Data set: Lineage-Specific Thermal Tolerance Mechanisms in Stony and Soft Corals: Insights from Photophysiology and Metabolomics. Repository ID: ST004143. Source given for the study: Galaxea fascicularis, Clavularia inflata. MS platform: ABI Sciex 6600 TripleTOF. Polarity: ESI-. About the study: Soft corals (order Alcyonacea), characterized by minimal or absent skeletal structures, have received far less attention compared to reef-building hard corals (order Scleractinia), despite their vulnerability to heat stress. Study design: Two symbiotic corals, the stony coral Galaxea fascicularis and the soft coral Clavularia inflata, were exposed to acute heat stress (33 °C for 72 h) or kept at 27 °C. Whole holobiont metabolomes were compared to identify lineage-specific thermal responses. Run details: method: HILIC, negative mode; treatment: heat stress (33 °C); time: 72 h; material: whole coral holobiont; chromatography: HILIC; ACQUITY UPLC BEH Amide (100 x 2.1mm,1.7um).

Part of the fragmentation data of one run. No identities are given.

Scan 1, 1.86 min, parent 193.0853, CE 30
mz,intensity
72.994,100

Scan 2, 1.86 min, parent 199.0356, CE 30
mz,intensity
43.002,12
59.017,100
75.011,31
94.032,44
139.018,11
183.009,24

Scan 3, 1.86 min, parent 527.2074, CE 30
mz,intensity
61.990,18
142.993,2
225.009,31
253.095,10
291.185,35
291.196,7
331.261,8
464.321,13
468.201,18
482.211,9
483.217,100

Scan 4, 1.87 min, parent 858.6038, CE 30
mz,intensity
61.987,4
103.003,2
255.238,4
283.247,3
327.233,19
711.519,2
737.538,2
737.550,4
738.554,3
739.495,6
739.531,9
752.558,50
754.548,2
754.586,12
781.584,6
784.579,100
796.636,3
798.644,13
808.618,3
808.652,2
826.592,7
858.601,35

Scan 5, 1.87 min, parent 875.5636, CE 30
mz,intensity
120.013,16
148.006,49
307.247,17
363.246,23
705.490,13
722.493,19
722.510,51
784.564,20
784.589,13
790.584,100
858.583,7

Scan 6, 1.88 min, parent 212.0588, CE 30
mz,intensity
59.014,100
79.957,31
138.024,31

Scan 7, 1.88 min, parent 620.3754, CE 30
mz,intensity
59.014,6
72.992,1
177.160,1
201.145,3
218.101,9
229.184,1
229.203,2
236.118,4
283.244,13
327.230,100
327.279,2
464.315,1
501.289,6
543.329,1
546.339,64
593.332,1
593.348,7
593.378,11
620.377,18

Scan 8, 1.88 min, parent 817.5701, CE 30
mz,intensity
61.989,89
75.010,2
103.002,9
574.515,11
620.381,2
697.466,17
713.543,40
727.562,5
743.524,10
743.536,18
743.550,7
743.579,7
754.543,7
754.587,60
757.588,12
767.541,22
817.580,100

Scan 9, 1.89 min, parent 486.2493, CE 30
mz,intensity
184.073,11
249.175,4
249.188,4
250.184,44
250.203,13
253.093,4
253.194,18
271.202,100
315.194,32
315.213,15
333.193,48

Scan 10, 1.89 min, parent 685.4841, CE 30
mz,intensity
275.210,3
482.438,10
577.241,2
578.224,13
578.254,6
578.276,6
625.191,9
685.490,100

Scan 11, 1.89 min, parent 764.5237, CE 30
mz,intensity
255.225,2
301.209,6
303.222,1
546.478,2
546.492,1
690.431,3
690.508,4
726.511,2
726.538,13
726.558,26
726.612,2
728.549,23
728.588,1
764.520,100

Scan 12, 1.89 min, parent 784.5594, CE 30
mz,intensity
255.224,8
255.234,23
327.226,100
327.246,17
604.547,89
724.524,13
724.539,97
764.523,47

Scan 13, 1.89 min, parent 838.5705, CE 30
mz,intensity
255.237,2
301.212,4
303.240,4
315.245,2
466.317,2
649.447,2
681.472,5
749.529,3
752.564,100
764.483,3
764.528,73
764.576,12
764.610,2
778.501,4
778.568,16
778.600,1
826.590,18
826.637,4
838.581,6

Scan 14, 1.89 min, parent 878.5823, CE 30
mz,intensity
148.001,5
327.226,18
464.312,7
725.532,9
757.497,6
804.529,45
804.565,100
804.606,46
878.579,52

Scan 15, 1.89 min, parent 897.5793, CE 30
mz,intensity
129.014,4
734.505,9
734.537,2
735.505,13
735.542,9
750.546,4
778.548,16
793.585,16
804.549,4
822.563,2
822.595,7
823.596,100
823.630,13
823.644,4
838.537,2
897.583,25

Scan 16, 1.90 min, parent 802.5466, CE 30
mz,intensity
303.228,5
681.475,1
726.529,3
726.567,2
728.556,14
750.546,13
752.560,100
784.546,2
802.547,13

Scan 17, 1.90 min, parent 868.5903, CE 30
mz,intensity
255.234,1
301.217,2
331.261,2
480.303,1
679.468,3
705.480,7
706.488,5
747.477,1
748.511,1
749.540,4
750.544,6
764.560,13
783.628,1
794.567,100
806.561,2
808.624,4
868.588,16

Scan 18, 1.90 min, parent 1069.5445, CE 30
mz,intensity
1069.559,100
1069.726,1

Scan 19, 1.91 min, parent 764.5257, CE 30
mz,intensity
301.216,4
682.467,1
726.505,1
726.546,22
728.556,9
762.514,2
762.549,4
764.530,100

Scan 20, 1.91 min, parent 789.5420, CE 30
mz,intensity
61.988,100
726.547,2
728.554,2
729.558,3
764.521,5
789.542,30

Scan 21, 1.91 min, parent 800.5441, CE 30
mz,intensity
87.008,2
275.203,2
277.217,5
301.212,3
466.329,5
712.546,6
715.571,3
726.542,52
726.573,6
726.599,1
729.569,3
738.549,5
740.587,2
750.537,100
789.562,1
800.546,12

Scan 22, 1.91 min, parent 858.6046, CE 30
mz,intensity
255.225,2
283.239,2
327.228,13
327.260,1
739.490,2
739.519,5
754.561,4
784.567,100
796.612,2
798.621,1
799.526,2
808.622,2
842.569,1
858.601,16

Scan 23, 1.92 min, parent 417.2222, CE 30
mz,intensity
59.015,100
61.987,5
273.220,88
335.228,37
337.187,49
381.262,13
381.278,98

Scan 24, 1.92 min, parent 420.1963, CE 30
mz,intensity
40.019,46
59.012,37
61.989,38
84.010,60
267.129,53
360.042,62
420.200,100

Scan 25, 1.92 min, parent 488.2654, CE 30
mz,intensity
218.166,8
255.214,4
273.219,31
273.249,9
299.195,55
317.204,33
335.199,10
335.226,100

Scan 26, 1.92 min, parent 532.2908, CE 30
mz,intensity
61.993,14
317.208,43
335.219,100

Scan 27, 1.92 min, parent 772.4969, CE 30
mz,intensity
532.474,3
550.478,1
712.536,100
726.541,3

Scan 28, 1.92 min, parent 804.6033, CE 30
mz,intensity
253.217,4
281.243,3
303.233,6
305.247,5
683.494,2
684.503,7
712.531,13
712.563,4
727.556,1
730.508,3
730.543,14
730.575,46
730.610,2
742.566,5
742.596,5
752.558,100
753.547,4
754.529,3
754.567,51
786.556,7
804.605,6

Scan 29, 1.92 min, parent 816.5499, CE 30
mz,intensity
61.987,4
75.012,7
103.003,46
277.212,4
279.228,5
532.464,5
695.470,4
696.480,23
712.506,6
712.530,86
712.576,4
727.556,10
728.561,14
739.501,6
742.537,100
742.574,9
754.542,8
755.567,18
764.568,6
766.533,13
784.551,20
816.560,83

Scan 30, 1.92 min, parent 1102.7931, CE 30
mz,intensity
141.019,4
333.205,2
335.226,5
712.545,4
752.557,11
1102.793,100

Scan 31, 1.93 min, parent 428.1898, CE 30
mz,intensity
61.989,100

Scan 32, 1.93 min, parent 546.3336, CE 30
mz,intensity
148.005,8
196.035,10
218.103,31
236.112,42
283.238,12
283.246,64
327.231,100
464.319,45
546.339,32

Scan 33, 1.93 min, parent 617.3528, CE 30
mz,intensity
464.316,100
540.324,4
590.338,31
590.365,4
617.344,43

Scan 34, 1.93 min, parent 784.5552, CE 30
mz,intensity
255.233,30
283.235,6
327.219,2
327.234,16
474.339,5
532.473,9
712.507,28
712.539,100
724.532,40
724.565,3
784.555,94

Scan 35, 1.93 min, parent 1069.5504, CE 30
mz,intensity
840.572,1
1066.180,1
1069.557,100

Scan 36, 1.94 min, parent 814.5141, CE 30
mz,intensity
255.233,1
277.213,4
667.428,2
693.445,2
694.480,1
726.587,1
737.503,1
739.487,1
740.522,100
752.511,2
753.562,2
754.577,10
764.542,3

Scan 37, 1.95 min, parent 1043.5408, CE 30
mz,intensity
87.010,1
301.218,1
379.125,1
397.130,1
655.335,2
681.352,1
682.353,1
707.371,1
725.355,1
786.582,1
958.570,1
983.580,4
1043.541,100

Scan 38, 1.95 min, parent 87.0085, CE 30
mz,intensity
41.004,100

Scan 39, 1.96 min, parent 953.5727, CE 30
mz,intensity
275.197,21
379.115,41
397.144,100
419.129,51
573.375,70
655.345,11
677.327,44
695.311,94
695.341,72
713.540,56
726.553,34

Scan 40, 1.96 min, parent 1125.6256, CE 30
mz,intensity
165.057,16
167.085,34
382.263,32
957.582,100
1043.565,52
1125.625,61

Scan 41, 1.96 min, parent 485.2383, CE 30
mz,intensity
61.986,8
61.993,8
97.028,50
137.062,18
177.090,55
255.219,82
256.232,66
257.240,16
381.271,100

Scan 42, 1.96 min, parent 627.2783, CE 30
mz,intensity
224.060,1
225.002,1
284.252,2
328.231,1
436.288,1
481.232,1
533.143,2
533.166,7
543.337,1
553.294,3
553.315,4
565.201,4
600.412,2
627.281,100

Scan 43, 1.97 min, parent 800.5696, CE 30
mz,intensity
277.217,3
466.320,1
679.471,1
680.473,2
712.525,2
715.542,2
726.542,100
738.557,1
740.524,3
750.538,20
800.569,10

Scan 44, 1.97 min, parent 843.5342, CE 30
mz,intensity
61.991,2
255.241,2
277.228,3
696.466,3
699.495,3
721.465,3
723.509,11
724.501,2
726.548,6
739.551,4
766.555,3
768.558,12
769.556,100
781.529,8
781.565,4
781.613,2
783.590,2
783.613,8
784.509,2
791.521,5
793.539,2
793.551,2

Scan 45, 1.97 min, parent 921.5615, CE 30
mz,intensity
769.569,2
829.625,4
861.529,3
903.523,7
903.557,9
921.559,100

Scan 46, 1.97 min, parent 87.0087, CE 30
mz,intensity
41.004,100
43.392,29

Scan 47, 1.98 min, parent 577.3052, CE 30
mz,intensity
61.990,9
255.229,25
299.040,87
321.080,21
339.063,21
339.080,93
339.101,21
390.179,38
462.292,100
503.373,26
513.233,18
562.219,28

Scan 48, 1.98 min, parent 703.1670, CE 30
mz,intensity
141.018,5
409.309,37
531.172,54
531.200,9
607.182,100
629.420,23
629.453,5
671.160,16
703.171,40

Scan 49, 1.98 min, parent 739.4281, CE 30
mz,intensity
739.299,2
739.433,100
739.520,2
739.550,2
739.857,2

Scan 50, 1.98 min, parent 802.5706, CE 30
mz,intensity
279.231,3
466.329,2
655.469,3
681.475,1
681.499,1
682.489,3
726.244,4
728.559,100
739.442,3
740.571,2
742.545,3
750.550,2
752.547,20
802.569,14

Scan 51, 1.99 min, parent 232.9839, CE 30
mz,intensity
41.998,53
44.014,36
57.036,21
61.988,54
71.017,11
79.955,37
94.983,27
100.039,55
136.936,80
154.948,85
214.912,100

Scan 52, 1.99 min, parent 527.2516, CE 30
mz,intensity
119.033,1
225.003,1
229.195,1
253.096,3
273.184,1
291.197,5
331.256,1
455.214,2
483.211,14
527.253,100

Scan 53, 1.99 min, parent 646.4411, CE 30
mz,intensity
61.990,28
199.136,100
255.230,75
527.245,54
558.262,84

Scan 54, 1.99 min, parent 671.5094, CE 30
mz,intensity
61.990,1
468.415,1
534.160,12
535.154,8
535.178,5
557.233,4
567.208,7
611.170,3
671.513,100

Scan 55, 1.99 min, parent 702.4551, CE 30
mz,intensity
59.013,5
141.016,9
218.092,4
409.308,32
409.336,8
583.337,17
628.340,2
628.383,16
628.416,100
671.471,19

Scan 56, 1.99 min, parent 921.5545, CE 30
mz,intensity
651.363,5
730.566,1
730.588,6
748.546,3
903.540,12
903.564,1
921.559,100

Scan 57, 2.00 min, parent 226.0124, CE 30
mz,intensity
42.001,67
94.067,100
125.903,77

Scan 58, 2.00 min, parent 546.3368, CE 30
mz,intensity
196.059,14
218.103,30
283.243,68
327.222,18
327.230,100
464.307,87

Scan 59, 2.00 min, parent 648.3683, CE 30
mz,intensity
87.010,30
199.136,78
201.141,39
201.153,91
283.237,16
327.235,100

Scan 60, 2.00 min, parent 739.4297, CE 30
mz,intensity
556.288,1
739.430,100

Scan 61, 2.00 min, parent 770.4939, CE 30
mz,intensity
275.190,37
325.209,14
607.163,18
710.513,100
739.497,61

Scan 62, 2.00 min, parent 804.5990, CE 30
mz,intensity
279.226,2
281.251,4
683.501,5
684.475,4
727.529,1
727.557,4
728.562,1
729.561,4
730.509,2
730.573,100
731.057,1
742.583,5
744.547,7
752.558,10
754.555,8
754.584,4

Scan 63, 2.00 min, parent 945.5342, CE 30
mz,intensity
772.516,7
885.546,11
945.533,100
